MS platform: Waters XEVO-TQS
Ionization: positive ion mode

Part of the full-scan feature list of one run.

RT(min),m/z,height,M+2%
5.59,349.159,3.6e6,-
5.59,370.092,2.5e6,-
5.59,370.028,2.1e6,-
5.59,369.964,2.0e6,-
5.59,361.002,1.7e6,-
5.59,798.063,1.6e6,-
5.59,369.516,1.5e6,-
5.59,394.930,1.4e6,-
5.59,797.679,1.3e6,-
5.59,797.807,1.2e6,-
5.59,139.689,1.1e6,-
5.59,783.981,1.1e6,-
5.64,394.866,1.2e6,-
5.69,149.932,1.3e6,-
5.69,305.052,1.3e6,-
5.69,783.085,1.2e6,-
5.69,135.975,1.2e6,-
5.69,519.882,8.1e5,-
5.69,427.129,7.9e5,-
5.75,369.708,2.1e6,-
5.75,369.772,1.9e6,-
5.75,369.580,1.8e6,-
5.75,797.487,1.7e6,-
5.75,783.149,1.7e6,-
5.75,796.143,1.2e6,-
5.75,797.743,1.2e6,-
5.80,797.615,2.2e6,-
5.80,354.216,9.2e5,-
5.80,371.116,9.2e5,-
5.80,824.753,8.7e5,-
5.85,136.104,1.6e6,-
5.85,797.167,1.4e6,-
5.85,395.122,1.2e6,-
5.85,361.450,1.1e6,-
5.91,422.200,1.1e6,-
5.91,756.139,1.0e6,-
5.91,345.190,9.4e5,-
5.91,757.355,9.3e5,-
5.91,783.213,8.8e5,-
5.96,360.682,1.7e6,-
5.96,395.186,1.4e6,-
5.96,555.920,7.5e5,-
6.05,796.847,9.2e5,-
6.10,150.060,1.2e6,-
6.10,370.988,9.8e5,-
6.10,721.639,8.3e5,-
6.10,823.601,7.8e5,-
6.15,162.033,1.1e6,-
6.15,304.924,8.7e5,-
6.21,823.217,1.2e6,-
6.21,139.945,5.7e5,-
6.26,728.360,7.1e5,-
6.31,162.225,1.8e6,-
6.31,161.841,1.2e6,-
6.31,305.436,7.2e5,-
6.31,178.678,5.9e5,-
6.36,428.537,9.2e5,-
6.36,395.378,8.4e5,-
6.42,360.810,1.6e6,-
6.42,304.668,1.1e6,-
6.42,395.122,9.3e5,-
6.42,361.578,8.0e5,-
6.42,520.459,6.0e5,-
6.42,519.882,5.7e5,-
6.42,796.463,5.2e5,-
6.47,797.743,1.4e6,-
6.47,797.167,1.1e6,-
6.47,178.998,9.6e5,-
6.47,179.254,7.2e5,-
6.52,371.308,1.2e6,-
6.52,428.409,1.1e6,-
6.52,428.921,1.1e6,-
6.52,756.267,7.6e5,-
6.52,720.935,6.3e5,-
6.58,161.649,1.5e6,-
6.58,422.200,8.9e5,-
6.58,429.049,7.8e5,-
6.58,181.175,5.8e5,-
6.63,428.153,3.8e6,-
6.63,359.722,9.0e5,-
6.68,333.731,1.1e6,-
6.73,428.217,2.8e6,-
6.73,519.946,1.1e6,-
6.73,797.679,8.8e5,-
6.79,507.912,4.2e6,-
6.79,427.961,3.1e6,-
6.79,673.313,1.2e6,-
6.79,429.113,8.7e5,-
6.79,823.345,7.4e5,-
6.84,507.592,3.5e6,-
6.84,427.641,3.3e6,-
6.84,507.720,3.3e6,-
6.84,507.976,3.1e6,-
6.84,508.040,3.0e6,-
6.84,507.528,2.9e6,-
6.84,428.281,2.5e6,-
6.84,529.676,1.2e6,-
6.89,507.848,3.8e6,-
6.89,427.897,3.4e6,-
6.89,427.705,3.0e6,-
6.89,508.296,1.7e6,-
6.89,394.738,1.4e6,-
6.89,428.473,1.0e6,-
6.89,797.039,9.4e5,-
6.89,797.103,8.5e5,-
6.89,371.180,8.3e5,-
6.89,429.241,8.1e5,-
6.94,427.769,3.9e6,-
6.94,428.089,3.2e6,-
6.94,427.513,2.3e6,-
6.94,428.793,1.2e6,-
6.94,145.067,9.9e5,-
6.94,387.952,7.3e5,-
7.00,427.833,3.9e6,-
7.05,427.385,1.8e6,-
7.05,520.202,9.0e5,-
7.05,797.231,7.4e5,-
7.05,278.933,5.9e5,-
7.10,428.025,2.7e6,-
7.10,427.449,2.5e6,-
7.10,752.170,7.8e5,-
7.10,179.126,6.7e5,-
7.16,564.306,1.1e6,-
7.21,429.305,9.0e5,-
7.21,428.665,8.2e5,-
7.21,427.321,7.9e5,-
7.21,428.601,6.6e5,-
7.26,179.062,1.3e6,-
7.26,149.804,1.2e6,-
7.26,305.244,1.2e6,-
7.26,180.727,9.6e5,-
7.26,179.190,8.9e5,-
7.26,667.552,8.1e5,-
7.26,628.507,6.8e5,-
7.31,395.250,1.5e6,-
7.31,304.668,1.4e6,-
7.31,509.065,1.3e6,-
7.31,359.786,1.2e6,-
7.31,428.985,1.1e6,-
7.37,123.939,1.8e6,-
7.37,124.323,1.6e6,-
7.37,150.125,1.4e6,-
7.37,507.272,1.3e6,-
7.37,508.680,1.1e6,-
7.37,305.180,9.8e5,-
7.37,530.252,9.6e5,-
7.37,149.996,8.9e5,-
7.37,161.777,8.9e5,-
7.37,361.258,8.6e5,-
7.37,165.746,7.3e5,-
7.42,139.625,1.2e6,-
7.42,118.497,1.0e6,-
7.42,178.998,7.3e5,-
7.47,164.978,2.0e6,-
7.47,164.722,1.8e6,-
7.47,164.786,1.4e6,-
7.47,123.683,1.1e6,-
7.47,508.488,1.1e6,-
7.47,279.125,1.0e6,-
7.47,529.676,9.6e5,-
7.47,529.420,8.6e5,-
7.47,519.946,6.0e5,-
7.52,507.784,4.0e6,-
7.52,124.195,1.8e6,-
7.52,165.234,1.2e6,-
7.52,163.953,8.2e5,-
7.58,508.616,1.5e6,-
7.58,529.548,1.3e6,-
7.58,140.137,1.2e6,-
7.58,536.973,1.0e6,-
7.58,360.938,9.6e5,-
7.58,509.001,9.1e5,-
7.58,564.242,7.3e5,-
7.58,179.318,7.2e5,-
7.58,530.188,7.0e5,-
7.63,507.656,2.7e6,-
7.63,181.111,1.3e6,-
7.63,520.971,8.2e5,-
7.63,167.026,6.9e5,-
7.68,165.170,1.6e6,-
7.68,509.193,1.0e6,-
7.68,161.841,9.5e5,-
7.68,563.922,8.1e5,-
7.74,508.232,2.1e6,-
7.74,507.400,2.0e6,-
7.74,164.914,2.0e6,-
7.74,529.868,1.7e6,-
7.74,165.042,1.6e6,-
7.74,529.996,1.3e6,-
7.74,422.072,1.1e6,-
7.74,530.124,9.2e5,-
7.74,305.308,6.9e5,-
7.74,361.514,6.6e5,-
7.79,508.168,3.2e6,-
7.79,165.298,1.5e6,-
7.79,508.360,1.3e6,-
7.79,529.612,1.2e6,-
7.79,529.740,1.2e6,-
7.79,164.593,1.2e6,-
7.79,348.199,8.1e5,-
